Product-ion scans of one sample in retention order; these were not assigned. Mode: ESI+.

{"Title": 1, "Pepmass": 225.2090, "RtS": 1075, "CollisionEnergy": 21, "ms2": [[102.128, 1.00], [100.112, 0.77], [88.112, 0.23]]}

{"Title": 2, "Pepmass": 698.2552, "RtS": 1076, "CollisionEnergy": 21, "ms2": [[698.254, 1.00], [677.500, 0.16], [455.835, 0.15], [369.122, 0.27], [295.103, 0.38], [245.082, 0.14], [239.095, 0.40], [225.043, 0.24], [221.084, 0.33], [217.782, 0.15], [214.922, 0.15], [198.236, 0.15], [102.128, 0.20], [81.885, 0.15]]}

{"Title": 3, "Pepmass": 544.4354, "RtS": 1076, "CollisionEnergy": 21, "ms2": [[227.084, 1.00], [206.940, 0.57], [198.061, 0.55], [181.886, 0.56], [157.159, 0.62], [154.159, 0.72], [63.941, 0.65], [59.043, 0.66]]}

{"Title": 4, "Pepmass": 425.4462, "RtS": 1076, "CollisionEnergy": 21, "ms2": [[369.280, 1.00], [226.710, 0.98], [226.459, 0.71], [203.795, 0.71], [138.136, 0.76], [128.770, 0.84], [58.151, 0.69], [50.348, 0.71]]}

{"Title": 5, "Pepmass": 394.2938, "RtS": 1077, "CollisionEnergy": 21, "ms2": [[343.942, 0.34], [209.117, 1.00], [199.151, 0.33], [195.123, 0.33], [194.227, 0.31], [170.042, 0.38], [150.027, 0.60], [128.129, 0.33], [114.002, 0.38], [99.917, 0.32], [98.020, 0.32]]}

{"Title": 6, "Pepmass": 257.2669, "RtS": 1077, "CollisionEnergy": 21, "ms2": [[257.267, 1.00], [238.831, 0.01], [203.063, 0.01], [196.005, 0.01], [195.013, 0.02], [194.009, 0.01], [192.817, 0.01], [135.101, 0.01], [100.113, 0.01]]}

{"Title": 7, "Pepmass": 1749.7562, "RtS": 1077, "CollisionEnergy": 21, "ms2": [[1444.707, 1.00], [449.724, 1.00], [396.013, 0.84], [380.819, 0.77], [319.240, 0.79], [225.932, 0.93], [204.518, 0.87]]}

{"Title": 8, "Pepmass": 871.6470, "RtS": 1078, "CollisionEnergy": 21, "ms2": [[769.392, 0.09], [756.475, 0.09], [703.340, 0.09], [559.127, 0.09], [505.215, 0.09], [351.156, 0.11], [328.232, 0.09], [209.201, 1.00], [185.224, 0.08], [141.018, 0.09]]}

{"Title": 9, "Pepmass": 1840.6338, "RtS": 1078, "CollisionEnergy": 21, "ms2": [[1277.279, 0.94], [736.158, 0.91], [479.898, 0.80], [474.131, 0.76], [460.623, 0.89], [436.127, 0.89], [188.675, 1.00], [161.882, 0.96]]}

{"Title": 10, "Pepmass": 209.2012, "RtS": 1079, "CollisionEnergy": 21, "ms2": [[209.201, 1.00], [167.034, 0.01], [149.023, 0.04]]}

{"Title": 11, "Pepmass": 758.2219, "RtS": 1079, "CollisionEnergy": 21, "ms2": [[758.221, 1.00], [503.106, 0.11], [429.089, 0.11], [415.036, 0.12], [359.028, 0.19], [355.069, 0.14], [341.018, 0.08], [299.061, 0.23], [281.051, 0.13], [239.095, 0.05], [221.084, 0.06], [167.056, 0.03], [149.045, 0.07], [130.107, 0.02]]}

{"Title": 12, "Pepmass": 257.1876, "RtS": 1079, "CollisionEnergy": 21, "ms2": [[257.188, 1.00], [195.013, 0.03], [192.229, 0.01], [125.107, 0.01], [114.902, 0.01], [83.962, 0.01]]}

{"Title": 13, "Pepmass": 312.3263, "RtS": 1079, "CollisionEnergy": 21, "ms2": [[312.326, 1.00], [267.852, 0.06], [227.764, 0.06], [151.866, 0.06], [122.071, 0.05], [100.053, 0.06]]}

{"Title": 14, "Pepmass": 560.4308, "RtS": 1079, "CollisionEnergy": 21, "ms2": [[468.899, 0.61], [337.109, 0.57], [170.154, 1.00], [64.977, 0.89]]}

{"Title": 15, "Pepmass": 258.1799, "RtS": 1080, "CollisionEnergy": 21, "ms2": [[258.179, 1.00], [196.005, 0.08], [92.011, 0.03], [50.962, 0.04]]}

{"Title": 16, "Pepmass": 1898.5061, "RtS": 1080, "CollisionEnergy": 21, "ms2": [[1227.899, 0.86], [572.314, 1.00], [361.649, 0.81], [355.841, 0.91], [170.182, 0.79]]}

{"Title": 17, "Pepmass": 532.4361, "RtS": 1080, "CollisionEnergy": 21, "ms2": [[304.930, 0.30], [187.206, 0.28], [163.969, 0.27], [142.123, 1.00], [64.982, 0.25]]}

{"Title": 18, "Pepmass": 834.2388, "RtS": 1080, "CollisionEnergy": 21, "ms2": [[806.877, 0.23], [601.195, 0.24], [529.904, 0.22], [451.411, 0.22], [357.065, 0.22], [356.070, 0.21], [345.980, 0.22], [344.417, 0.21], [229.192, 0.22], [172.170, 1.00], [161.846, 0.23], [136.920, 0.20]]}

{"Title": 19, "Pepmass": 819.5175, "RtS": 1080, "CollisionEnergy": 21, "ms2": [[735.191, 0.83], [654.968, 0.93], [614.782, 0.83], [493.525, 0.72], [308.998, 0.86], [302.340, 0.83], [297.781, 0.79], [294.088, 0.92], [283.322, 0.67], [234.982, 0.77], [156.175, 1.00], [146.930, 0.74]]}

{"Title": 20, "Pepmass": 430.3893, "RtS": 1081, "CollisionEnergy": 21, "ms2": [[311.295, 0.12], [247.904, 0.10], [247.889, 0.09], [229.012, 0.09], [216.135, 0.09], [158.964, 1.00], [130.847, 0.08], [98.984, 0.17], [94.963, 0.09], [64.946, 0.09], [60.081, 0.22]]}

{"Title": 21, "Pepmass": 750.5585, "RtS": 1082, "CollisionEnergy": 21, "ms2": [[750.558, 0.55], [88.112, 1.00]]}

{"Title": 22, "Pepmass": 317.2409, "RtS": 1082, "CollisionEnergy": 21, "ms2": [[299.244, 0.08], [234.113, 0.08], [161.147, 0.08], [140.121, 0.07], [102.128, 1.00]]}

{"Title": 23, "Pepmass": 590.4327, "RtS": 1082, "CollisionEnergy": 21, "ms2": [[590.431, 0.16], [405.389, 0.12], [404.875, 0.11], [335.680, 0.09], [323.160, 0.12], [288.924, 0.10], [205.946, 0.11], [193.146, 0.10], [102.128, 1.00], [65.979, 0.11]]}

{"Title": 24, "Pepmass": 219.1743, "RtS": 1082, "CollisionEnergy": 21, "ms2": [[219.174, 1.00], [201.824, 0.02], [177.091, 0.03], [129.010, 0.02], [124.980, 0.02], [56.063, 0.03], [49.910, 0.03]]}

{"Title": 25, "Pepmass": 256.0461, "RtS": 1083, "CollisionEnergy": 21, "ms2": [[256.046, 1.00], [194.009, 0.52], [157.079, 0.09], [125.107, 0.11]]}

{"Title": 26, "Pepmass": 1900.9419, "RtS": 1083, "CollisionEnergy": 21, "ms2": [[1818.733, 1.00], [260.083, 0.75], [206.152, 0.79]]}

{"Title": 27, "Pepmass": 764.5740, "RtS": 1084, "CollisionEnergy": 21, "ms2": [[764.574, 0.35], [102.128, 1.00]]}

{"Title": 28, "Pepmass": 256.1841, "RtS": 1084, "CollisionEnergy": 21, "ms2": [[256.184, 1.00], [194.009, 0.04], [125.107, 0.01]]}

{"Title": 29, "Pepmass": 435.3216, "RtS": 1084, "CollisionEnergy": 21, "ms2": [[435.325, 1.00], [273.189, 0.21], [156.920, 0.24], [108.949, 0.21], [93.090, 0.22], [84.036, 0.25], [56.949, 0.29]]}

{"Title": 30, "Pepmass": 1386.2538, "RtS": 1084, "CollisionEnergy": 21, "ms2": [[798.032, 1.00], [519.348, 0.86], [364.052, 0.91], [268.882, 0.88], [145.923, 0.88]]}

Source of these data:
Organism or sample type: Homo sapiens; human cytomegalovirus
Acquired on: Thermo Orbitrap Exploris 240
Dose: 100 ug/mL
Method: positive mode, reversed phase C18
Treatment: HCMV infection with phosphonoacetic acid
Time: 72 hours post infection
Strain: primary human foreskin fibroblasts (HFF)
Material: cultured primary fibroblast cells
Data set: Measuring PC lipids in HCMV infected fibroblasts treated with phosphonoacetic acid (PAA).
